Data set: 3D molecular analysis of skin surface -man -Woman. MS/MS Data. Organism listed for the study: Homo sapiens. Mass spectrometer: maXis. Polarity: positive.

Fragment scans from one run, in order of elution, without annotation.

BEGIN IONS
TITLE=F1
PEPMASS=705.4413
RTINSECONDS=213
138.0644 34
163.0807 50
181.0483 100
182.0523 33
230.0568 42
237.0259 37
281.0778 39
301.0624 33
325.0897 57
325.2045 34
383.0587 45
407.1660 46
435.1827 34
471.1708 41
503.5082 40
519.5735 35
666.2225 48
701.2609 36
END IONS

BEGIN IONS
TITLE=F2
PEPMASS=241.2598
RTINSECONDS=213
95.0512 69
123.1159 65
137.0585 69
141.1275 62
143.1033 59
171.0007 52
191.0085 35
192.1404 75
198.1243 80
203.1380 62
207.0131 72
212.1490 100
225.1086 65
225.1519 73
239.0674 41
239.1314 73
239.2380 65
END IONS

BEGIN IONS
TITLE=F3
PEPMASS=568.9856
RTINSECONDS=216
182.9072 78
184.0720 96
225.0238 85
251.1692 94
297.1399 78
311.1229 85
322.0657 78
323.1951 98
331.0437 87
435.2122 100
437.0281 81
503.1294 89
516.3228 100
551.1671 87
560.3372 80
565.2558 83
566.3077 85
567.1638 89
END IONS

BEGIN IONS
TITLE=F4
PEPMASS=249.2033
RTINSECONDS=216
84.9528 72
155.9768 55
166.9969 45
189.0202 100
197.0115 47
209.0711 73
224.8985 23
247.0897 70
END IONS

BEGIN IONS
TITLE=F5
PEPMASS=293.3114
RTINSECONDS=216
77.0018 47
101.0600 57
107.9690 51
112.0740 49
141.1135 57
142.1245 63
147.0554 39
149.0989 49
160.1345 100
176.9900 39
247.0990 40
250.9737 50
252.0972 55
255.0748 40
273.0699 43
273.2183 54
291.1958 42
291.2297 61
END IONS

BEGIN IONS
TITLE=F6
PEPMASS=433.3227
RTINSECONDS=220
107.0500 40
115.0936 27
121.0625 26
131.0477 51
143.0012 40
144.0763 27
185.0573 29
215.1331 26
241.1118 27
276.1198 26
283.1669 26
307.1680 100
308.1704 40
319.1230 38
349.1752 39
350.1850 28
356.1078 32
379.1922 43
END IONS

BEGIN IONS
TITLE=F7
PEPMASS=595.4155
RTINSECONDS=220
107.0468 49
127.0368 40
133.0470 42
134.0910 41
138.0248 39
151.0318 42
173.0600 41
191.0692 38
223.0761 48
246.1304 37
251.0809 41
307.1648 56
332.1851 43
349.1793 100
350.1999 45
445.7523 45
538.1974 45
593.2167 45
END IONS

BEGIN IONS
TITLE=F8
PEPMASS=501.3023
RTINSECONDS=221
94.0723 10
152.1071 9
175.1287 6
188.0830 8
197.9425 7
215.1564 6
275.1154 11
290.0180 7
375.2908 8
387.1942 7
422.5171 7
431.1165 9
431.1992 7
441.1492 100
442.1570 14
443.1578 19
466.1015 7
483.2502 7
END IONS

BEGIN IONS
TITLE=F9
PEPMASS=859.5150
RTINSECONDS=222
147.0747 10
188.0503 10
217.0840 8
363.1030 10
397.0204 9
438.2601 8
440.1282 11
441.1519 100
441.8246 8
442.1006 11
442.1559 30
442.2973 9
482.1704 8
487.1641 10
499.2361 8
537.3021 8
550.6158 10
857.3478 8
END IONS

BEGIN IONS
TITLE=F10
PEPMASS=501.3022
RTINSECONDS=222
177.0481 6
183.0632 7
218.1083 8
227.1598 7
266.1793 8
350.0470 7
355.0756 7
387.1040 6
390.8123 7
431.2899 7
439.9694 8
441.1483 100
441.2934 6
441.8871 6
442.1640 16
443.1516 13
454.9060 7
460.1707 7
END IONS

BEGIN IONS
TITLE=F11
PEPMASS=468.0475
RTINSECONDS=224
121.0626 33
133.0914 40
145.1026 31
176.0831 36
196.8354 31
210.1166 32
211.0897 34
235.7871 40
264.2093 38
295.1469 31
315.2284 41
411.1446 38
460.2690 38
461.9247 100
462.2608 49
465.2495 58
465.2672 55
466.2841 42
END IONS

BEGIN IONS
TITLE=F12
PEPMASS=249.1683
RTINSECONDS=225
109.0530 46
109.1008 81
111.0484 100
122.0564 68
133.0699 51
142.0178 76
163.0327 76
200.0983 62
207.0306 92
208.0252 40
209.1229 81
215.1506 92
217.1369 68
232.0745 70
233.1488 60
240.0378 79
247.0928 63
247.1397 87
END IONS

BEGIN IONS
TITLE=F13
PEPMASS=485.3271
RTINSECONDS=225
130.0416 73
144.0787 96
153.0682 71
170.9957 73
188.0967 93
203.0731 76
225.0239 75
254.1612 73
266.0075 75
289.6828 76
307.0651 62
317.1639 84
397.8893 64
441.1600 73
472.9049 65
476.9506 100
482.3716 71
482.5770 67
END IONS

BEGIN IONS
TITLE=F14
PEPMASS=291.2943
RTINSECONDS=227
109.0301 62
140.1084 51
159.0032 54
160.1336 49
161.1455 44
163.1140 45
166.9866 42
177.9894 48
186.9932 37
229.0442 53
234.0916 43
245.0671 31
259.0633 43
267.0727 43
273.2164 79
274.1824 37
289.1175 100
289.2123 48
END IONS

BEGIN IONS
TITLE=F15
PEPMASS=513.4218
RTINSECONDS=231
134.1209 50
146.0942 57
177.1065 45
211.9088 55
221.1328 51
230.2503 60
265.1667 84
276.1462 46
299.0465 56
323.8428 53
349.1841 54
359.1820 46
432.5225 49
435.3700 58
461.2986 46
468.2175 53
505.9450 56
505.9809 100
END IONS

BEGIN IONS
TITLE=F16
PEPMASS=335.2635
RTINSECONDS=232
118.9397 57
137.9430 96
141.0520 70
159.0809 89
171.1024 64
173.0783 60
220.8764 66
248.0445 85
265.1255 96
269.1385 83
276.0139 100
301.1422 68
333.0632 66
333.2049 72
END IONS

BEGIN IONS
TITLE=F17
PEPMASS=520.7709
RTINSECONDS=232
133.0860 61
155.0983 45
177.1137 100
188.1021 45
191.0967 49
199.1264 51
211.9927 42
221.1358 42
243.1510 47
250.8602 51
251.1565 47
265.1572 83
287.1821 53
323.8571 42
331.6920 46
391.2808 44
484.2787 48
489.1380 46
END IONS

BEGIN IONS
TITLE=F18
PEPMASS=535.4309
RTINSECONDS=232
177.1091 26
197.0729 28
199.1340 28
221.1430 83
242.1416 26
243.1462 43
265.1686 100
266.1730 32
287.1706 27
302.1823 28
322.1870 29
448.6597 30
459.1855 28
469.0875 28
474.9450 26
517.2862 26
528.3186 31
528.6479 32
END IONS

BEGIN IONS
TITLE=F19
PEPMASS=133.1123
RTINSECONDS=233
90.9985 62
104.0521 76
106.0671 51
112.0276 59
113.9635 100
116.0668 37
119.0612 57
120.0729 62
122.0850 91
125.0465 57
END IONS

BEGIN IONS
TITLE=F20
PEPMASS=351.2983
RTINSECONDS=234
118.0408 66
160.1392 58
209.9581 53
215.1447 36
233.0788 60
247.1334 48
252.1002 52
254.7705 48
259.7907 58
291.1441 42
292.9973 45
296.1460 34
298.0803 58
302.2480 34
309.0486 52
312.1028 45
349.1625 100
349.1970 39
END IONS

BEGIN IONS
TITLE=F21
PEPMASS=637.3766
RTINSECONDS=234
159.0809 57
160.0083 69
197.1147 70
199.1228 71
250.0572 59
252.1192 74
291.9153 57
303.3490 64
309.1290 60
359.1366 74
405.0493 63
424.2038 69
439.1311 56
495.5086 76
517.1776 66
617.2980 60
632.7082 69
637.3799 100
END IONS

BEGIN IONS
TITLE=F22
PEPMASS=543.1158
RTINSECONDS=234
145.0954 84
188.1021 93
199.1200 98
215.1272 86
243.1675 81
253.1375 96
265.1579 82
311.2000 86
330.0994 81
339.7122 82
345.8605 86
490.5383 84
498.4992 82
525.3558 82
528.3231 100
539.8047 84
540.9796 86
541.3304 84
END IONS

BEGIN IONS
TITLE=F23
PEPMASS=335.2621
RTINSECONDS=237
82.0330 82
121.1043 100
132.9896 60
136.9190 48
155.1132 69
199.1453 79
228.0816 90
273.0962 47
279.2863 73
295.1094 47
301.3286 18
302.1063 73
333.1649 48
333.1976 21
END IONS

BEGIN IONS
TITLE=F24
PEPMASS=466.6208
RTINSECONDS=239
115.0381 67
146.0967 63
155.1014 73
177.1136 78
199.1247 64
210.1168 69
240.1149 72
252.1730 64
287.1687 81
313.3062 64
316.8486 64
325.1009 70
447.8931 63
449.2543 65
460.9952 74
461.0294 65
461.7645 74
462.5259 100
END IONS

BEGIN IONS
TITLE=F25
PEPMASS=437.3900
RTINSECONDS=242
109.1029 29
150.0943 25
187.1511 26
213.1271 27
224.0835 34
246.9491 26
249.0610 35
316.1514 29
354.8811 26
401.2582 27
415.1916 34
416.2424 27
417.4042 42
421.8347 30
426.8104 47
435.1980 32
435.2395 25
435.2765 100
END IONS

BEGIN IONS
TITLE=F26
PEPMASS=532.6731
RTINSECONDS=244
133.0845 65
146.0866 42
155.0985 83
177.1199 50
210.1153 45
254.1360 42
265.1452 42
274.1694 43
276.1530 42
298.1734 42
309.1294 44
371.2242 51
375.1564 48
437.2698 44
445.1731 48
527.0394 47
527.5906 100
528.2917 45
END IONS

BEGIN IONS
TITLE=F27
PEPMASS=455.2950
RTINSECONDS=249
123.0763 40
137.0611 50
146.0895 42
225.1164 44
265.0802 42
270.9860 40
310.1690 40
311.1264 37
319.1621 43
320.1194 39
322.1872 43
338.0347 37
343.1315 40
357.1486 39
377.2362 38
429.0412 49
453.1737 37
453.2075 100
END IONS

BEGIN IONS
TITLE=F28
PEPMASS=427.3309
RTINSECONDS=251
123.0763 78
145.1794 64
167.0046 70
173.1281 73
179.0368 92
227.1270 71
273.0436 78
287.1301 57
335.2237 81
365.0884 84
369.1986 75
383.2189 79
395.2780 75
409.2731 65
425.2162 59
425.2537 70
425.2862 64
425.4589 100
END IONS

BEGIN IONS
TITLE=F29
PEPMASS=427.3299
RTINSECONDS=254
161.0974 67
175.1261 46
181.0578 55
195.1391 63
218.2289 65
254.2182 49
275.1287 50
299.3149 45
303.0892 49
307.1661 80
309.1536 44
309.8046 45
327.2173 50
384.1737 57
392.2811 50
393.7722 67
425.2167 100
425.2566 83
END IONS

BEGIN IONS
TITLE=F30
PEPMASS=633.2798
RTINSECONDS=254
125.0821 52
133.0868 100
137.0750 51
144.0786 51
155.1058 58
177.1137 96
243.1429 56
244.0309 58
318.1994 59
338.8656 63
351.2133 58
373.9430 53
406.0751 64
554.1840 60
583.2884 52
629.9985 52
630.6530 52
631.1227 50
END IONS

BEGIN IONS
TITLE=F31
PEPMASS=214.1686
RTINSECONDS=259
106.0753 60
140.1155 100
148.0053 45
165.9982 81
170.1538 81
171.1806 9
175.0025 64
177.1622 49
179.1407 60
195.0114 74
END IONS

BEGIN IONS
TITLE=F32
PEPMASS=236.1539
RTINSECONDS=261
128.0617 61
137.1288 90
164.9922 84
175.1158 100
177.0062 79
179.9968 70
184.0746 69
192.9747 69
193.1185 75
194.9394 66
195.9547 62
199.1288 66
205.0858 67
207.0624 74
209.0455 67
210.9659 72
219.1738 67
227.0582 87
END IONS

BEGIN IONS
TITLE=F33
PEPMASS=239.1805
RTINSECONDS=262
105.0695 86
121.0605 94
125.0599 98
182.0848 70
195.1004 100
198.0099 94
205.1911 66
237.1091 72
237.1428 90
END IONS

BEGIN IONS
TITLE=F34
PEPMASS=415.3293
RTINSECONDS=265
97.1051 74
132.9875 66
137.0938 85
189.1135 71
227.1513 100
233.0427 66
256.1829 61
282.6953 76
319.6638 73
334.1284 92
341.0562 73
357.2543 65
371.1131 95
379.2760 68
380.2143 77
386.1658 82
397.2133 71
401.1509 65
END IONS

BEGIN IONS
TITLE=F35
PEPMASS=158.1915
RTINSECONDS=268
98.0642 63
103.0560 79
106.9892 59
116.9776 63
128.9480 37
138.0927 51
141.9580 100
141.9871 82
146.0823 61
149.0553 13
END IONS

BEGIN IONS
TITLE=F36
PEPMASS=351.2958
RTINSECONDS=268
97.9894 57
107.0489 85
200.8619 70
247.9945 85
260.9211 100
266.0271 43
281.2084 100
293.1339 81
347.9473 68
349.1912 26
349.2147 79
END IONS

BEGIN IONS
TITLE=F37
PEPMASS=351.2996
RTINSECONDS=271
124.0142 45
135.0676 46
141.1090 41
195.0672 39
232.2325 35
273.1131 30
276.9607 49
283.1942 37
287.2299 26
288.2323 30
291.1956 32
301.1703 39
308.2242 31
309.1262 47
317.1751 25
331.2543 31
349.2018 100
349.2665 45
END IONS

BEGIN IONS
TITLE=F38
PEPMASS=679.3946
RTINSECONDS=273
102.0728 43
265.1716 42
279.8456 39
286.1719 42
287.8371 39
309.1926 43
397.2352 39
424.7416 41
441.7752 41
491.2975 45
542.3374 48
638.7748 45
648.5072 45
656.1402 43
664.7820 43
676.2250 48
677.5768 42
679.4018 100
END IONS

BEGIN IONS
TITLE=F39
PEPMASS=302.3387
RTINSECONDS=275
135.1191 26
178.0717 23
197.0450 24
210.9656 35
219.0557 35
219.9519 28
223.0672 33
234.1738 25
237.2408 26
244.2144 26
245.0858 24
248.2295 24
254.2469 27
256.0044 26
261.1138 32
266.2473 100
282.9193 25
285.2736 27
END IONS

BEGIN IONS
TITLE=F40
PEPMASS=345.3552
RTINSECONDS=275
137.0937 21
213.9761 27
225.9651 34
226.2157 100
227.2202 24
229.2220 19
239.1539 20
243.0405 15
246.1554 20
283.1837 16
286.1143 21
287.1957 22
291.2292 24
293.2087 21
307.2046 21
326.2356 22
328.2152 23
343.1868 20
END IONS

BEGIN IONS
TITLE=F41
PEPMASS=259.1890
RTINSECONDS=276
129.8613 5
148.9678 55
166.9378 43
206.0955 52
207.0363 26
219.0027 52
221.0303 33
252.1067 43
257.1028 30
257.2474 100
END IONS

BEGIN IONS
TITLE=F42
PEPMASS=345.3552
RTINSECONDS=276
123.0455 18
139.0295 15
146.0823 12
226.2144 100
227.2159 17
241.2293 14
247.0585 16
248.9731 16
262.9562 11
267.1479 15
280.0284 11
281.0816 11
283.0398 12
298.1355 19
326.1566 16
329.1784 16
343.1906 16
343.2164 17
END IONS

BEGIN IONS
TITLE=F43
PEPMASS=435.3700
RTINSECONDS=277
155.1009 77
164.0964 44
202.9144 61
227.0522 79
248.1324 53
251.1283 77
253.1282 68
262.9820 98
320.1547 54
340.3398 54
349.1917 49
351.2023 100
365.1840 68
373.1164 65
377.3329 68
401.2821 32
403.2775 91
433.2527 72
END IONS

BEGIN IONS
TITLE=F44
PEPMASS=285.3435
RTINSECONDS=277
135.1183 63
180.9455 69
217.1047 84
221.0333 86
224.9971 69
225.1553 96
225.9950 63
242.9816 100
246.9615 45
247.2524 78
251.0999 59
267.1902 61
268.9657 80
269.1452 59
282.7152 73
283.1770 63
END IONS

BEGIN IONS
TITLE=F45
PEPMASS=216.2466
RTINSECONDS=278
104.0117 60
131.9729 63
152.1785 40
159.0669 85
170.1695 71
174.9947 50
187.9360 100
190.0147 58
192.9995 56
196.8078 85
214.0840 56
214.1102 13
END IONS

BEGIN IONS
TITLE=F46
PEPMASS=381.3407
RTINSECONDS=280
187.9906 94
211.0554 66
215.1801 63
252.1480 100
265.0384 51
268.0758 57
273.1458 50
287.1218 64
290.1032 91
309.1260 74
343.2019 70
347.6692 70
362.7435 77
363.2135 60
363.2465 69
363.3083 56
379.1716 71
379.2256 77
END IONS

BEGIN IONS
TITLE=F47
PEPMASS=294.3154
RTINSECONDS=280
102.0908 56
129.0272 62
142.1223 80
153.1644 67
160.1350 39
163.1091 61
177.1120 94
188.8974 100
203.0733 52
204.1323 69
207.9709 53
210.8994 44
211.0771 88
255.1140 72
277.2155 45
282.9262 81
283.1304 80
292.2320 52
END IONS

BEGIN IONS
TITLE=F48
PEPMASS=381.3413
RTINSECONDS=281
130.9964 83
164.9029 60
200.1463 74
235.1005 89
237.1429 57
260.0829 100
276.0340 60
278.1870 58
283.0801 83
307.2048 58
319.1873 66
322.9200 79
326.9766 85
336.2303 25
338.1997 68
347.2611 91
379.2023 75
END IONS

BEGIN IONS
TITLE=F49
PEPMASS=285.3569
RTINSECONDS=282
96.0902 41
111.0779 46
113.1361 58
114.9763 53
145.0980 57
173.0731 49
185.0043 46
195.1143 42
201.1779 47
202.9995 46
203.9901 35
223.2011 44
237.1460 48
240.2309 100
241.2263 45
247.1637 45
250.0072 53
265.2587 48
END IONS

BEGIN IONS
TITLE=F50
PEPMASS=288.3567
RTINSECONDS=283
106.0938 92
142.1294 65
176.9134 100
180.9161 15
221.8328 50
241.2325 69
244.9925 75
247.0117 69
258.2507 85
261.0271 67
273.2152 81
END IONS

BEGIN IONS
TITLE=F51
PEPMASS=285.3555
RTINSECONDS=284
124.0141 37
124.1205 37
137.0565 36
153.1569 34
158.1313 17
163.1446 29
216.7887 29
223.8019 42
239.7883 22
240.2323 100
241.2338 24
243.2330 24
END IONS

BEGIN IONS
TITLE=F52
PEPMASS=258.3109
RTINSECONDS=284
93.9663 17
121.0978 27
134.9680 49
141.8472 43
157.0298 16
195.1393 40
223.0465 100
228.0818 52
229.1347 35
END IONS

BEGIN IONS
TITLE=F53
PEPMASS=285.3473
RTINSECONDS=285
106.0876 70
115.0765 82
155.1207 86
159.1336 70
201.9998 84
203.0702 77
206.1668 55
228.0185 71
232.0381 87
240.2247 100
240.2350 62
240.2466 98
244.9954 80
252.0624 57
259.9287 61
266.2574 80
283.2037 73
283.2975 61
END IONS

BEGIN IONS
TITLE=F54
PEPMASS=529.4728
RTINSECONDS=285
135.0119 64
149.1305 67
162.0611 89
178.2204 77
284.9476 67
297.0164 77
319.1407 75
329.1927 87
356.0213 84
357.2425 61
359.2347 67
361.3006 87
366.4091 100
417.2535 74
443.0803 64
465.2557 66
526.3174 62
527.2953 62
END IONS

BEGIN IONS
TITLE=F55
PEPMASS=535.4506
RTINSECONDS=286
167.1126 24
181.1301 31
236.0500 24
253.0774 40
297.1639 23
311.1264 25
330.1067 32
343.0356 26
359.0010 24
362.2050 28
478.2768 24
490.2741 24
518.3315 36
519.2885 24
521.3808 28
533.3022 100
533.3456 47
533.9451 38
END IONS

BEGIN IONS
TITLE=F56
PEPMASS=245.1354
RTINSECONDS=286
79.9826 100
98.0977 92
105.0694 24
135.0073 98
136.9260 80
144.9613 66
152.9550 82
158.9279 82
162.1143 86
178.9995 70
201.0593 92
204.9716 94
204.9915 74
208.8813 60
210.1370 62
227.1630 100
227.7962 92
243.1335 88
END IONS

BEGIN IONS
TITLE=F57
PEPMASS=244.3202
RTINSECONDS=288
98.9845 52
132.9644 62
147.1251 92
147.8407 20
162.9946 58
169.0086 58
174.1664 88
199.1791 69
200.9719 71
202.9399 11
224.0996 58
224.8628 32
225.1045 74
231.0451 100
END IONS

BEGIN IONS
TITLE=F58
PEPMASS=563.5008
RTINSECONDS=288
132.0940 64
149.9383 51
167.1873 49
203.0731 47
206.0527 51
227.1331 51
285.8216 51
290.2148 51
309.0208 49
319.1871 47
338.9244 59
354.2171 50
369.1644 60
371.1506 69
375.0676 48
384.2402 51
507.3471 100
561.3470 73
END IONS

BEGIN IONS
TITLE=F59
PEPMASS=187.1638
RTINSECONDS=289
100.9341 73
107.9856 100
125.9842 71
145.1196 59
145.9501 55
147.0941 32
163.1268 87
165.0684 89
167.1050 64
169.0785 95
185.0340 64
185.0827 89
185.1036 96
END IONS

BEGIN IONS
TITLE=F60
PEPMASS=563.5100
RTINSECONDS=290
119.8922 59
234.1130 66
275.0662 62
283.0499 75
334.7287 64
348.0290 67
403.2417 69
423.6594 75
444.3086 77
445.4712 80
456.9502 66
470.9903 75
491.3103 70
498.4988 66
502.2420 64
504.3221 66
513.1407 70
561.3417 100
END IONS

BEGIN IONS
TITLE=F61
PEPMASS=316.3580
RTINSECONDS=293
135.9175 27
199.0276 26
212.0277 29
215.2150 26
228.1299 30
228.8307 29
248.2360 27
254.9424 25
258.0717 29
263.0628 36
263.3275 32
265.9948 33
275.7366 36
279.8289 30
280.2581 100
281.2685 50
298.2800 49
299.2636 29
END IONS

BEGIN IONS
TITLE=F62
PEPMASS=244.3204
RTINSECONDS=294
88.0356 72
109.9838 84
122.9507 65
133.0334 67
144.0764 61
146.9446 75
149.1306 54
177.0220 35
179.1648 100
199.9044 18
209.1922 84
242.1481 91
END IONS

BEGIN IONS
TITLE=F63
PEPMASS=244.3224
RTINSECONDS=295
114.0906 59
127.8839 42
137.9105 59
159.0636 43
171.0272 17
189.9244 30
200.0818 80
205.0858 59
242.2877 100
END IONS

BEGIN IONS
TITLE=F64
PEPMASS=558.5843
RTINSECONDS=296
117.0423 72
143.0681 76
177.0909 59
262.1667 71
267.1548 67
351.1171 52
369.2704 61
378.2384 59
423.2135 52
471.2327 63
495.1819 79
501.1818 53
515.1579 65
515.9937 52
520.2375 83
539.2836 100
543.3389 56
547.5909 76
END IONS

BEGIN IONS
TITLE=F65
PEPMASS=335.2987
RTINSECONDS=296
79.1150 58
109.1134 50
124.0475 47
137.0566 45
171.1418 50
193.0715 44
202.8863 62
204.0273 48
228.0910 52
235.0641 58
262.8114 53
283.2511 47
295.1920 52
296.1432 58
301.0944 52
316.2934 47
319.1591 52
333.1999 100
END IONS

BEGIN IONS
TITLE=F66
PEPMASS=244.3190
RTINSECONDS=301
180.1223 61
201.1216 86
205.1314 59
207.1482 100
END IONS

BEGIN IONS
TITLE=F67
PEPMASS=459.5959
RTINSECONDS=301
147.1135 29
195.0588 27
230.2468 100
231.2557 27
237.0847 23
277.1526 27
299.2327 29
304.1923 29
312.1982 24
360.1749 29
375.2298 31
378.1570 27
378.9196 25
392.1517 27
396.1454 25
416.2793 25
419.1951 24
448.2433 25
END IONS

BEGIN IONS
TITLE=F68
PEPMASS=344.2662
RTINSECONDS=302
131.1035 30
150.0603 35
157.0848 39
157.1023 40
162.0194 100
187.0887 30
209.0513 29
212.0481 29
223.1655 42
226.1179 40
240.2281 33
247.9979 43
275.1390 34
279.2368 21
300.0938 33
300.1352 61
327.1999 30
339.6981 21
END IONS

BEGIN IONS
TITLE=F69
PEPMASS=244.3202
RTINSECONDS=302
150.9562 47
160.9588 92
163.9921 76
201.0906 100
204.9291 61
205.1143 69
219.0619 33
220.1410 33
242.2876 69
END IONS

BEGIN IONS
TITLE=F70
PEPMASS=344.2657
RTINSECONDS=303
105.0327 19
162.0179 100
183.1172 15
206.1098 17
240.2382 19
241.2292 16
248.0070 22
261.7583 6
262.7852 2
295.1266 21
299.8626 5
301.7917 11
325.9014 14
342.1407 17
END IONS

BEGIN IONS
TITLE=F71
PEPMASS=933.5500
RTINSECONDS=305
129.1650 64
158.0138 72
173.1098 68
315.9570 98
346.8496 82
360.1067 70
442.9382 90
553.8989 68
693.3180 78
703.6881 78
719.2062 100
724.7557 68
733.1254 70
745.5852 74
838.4667 76
843.1689 76
866.4439 74
883.2696 68
END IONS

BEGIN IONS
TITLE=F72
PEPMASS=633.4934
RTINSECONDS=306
155.1034 98
175.0367 81
209.0224 81
217.1136 72
302.1584 93
319.1090 85
323.2239 100
333.1942 81
363.0692 74
378.0059 89
436.2883 76
471.2408 83
499.2989 80
571.1802 100
595.3646 74
631.3351 87
631.3833 78
631.7033 93
END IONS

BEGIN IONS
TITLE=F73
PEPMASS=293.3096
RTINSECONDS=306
102.0908 77
124.1117 58
139.0577 51
142.1252 46
144.1123 47
153.0290 52
160.1333 100
207.0050 52
221.0689 54
226.9354 48
234.9633 52
237.1184 49
238.9849 37
273.2346 43
273.8928 46
274.2189 43
276.0539 38
291.1926 61
END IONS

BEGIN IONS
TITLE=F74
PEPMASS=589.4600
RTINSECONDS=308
109.1050 28
157.0847 51
168.1097 29
199.1286 29
225.0748 28
227.1312 55
275.1356 30
383.2054 27
390.2074 34
401.2149 91
402.2190 39
405.2380 27
416.2325 27
417.1848 27
535.2826 30
553.2974 100
571.3201 55
572.3200 55
END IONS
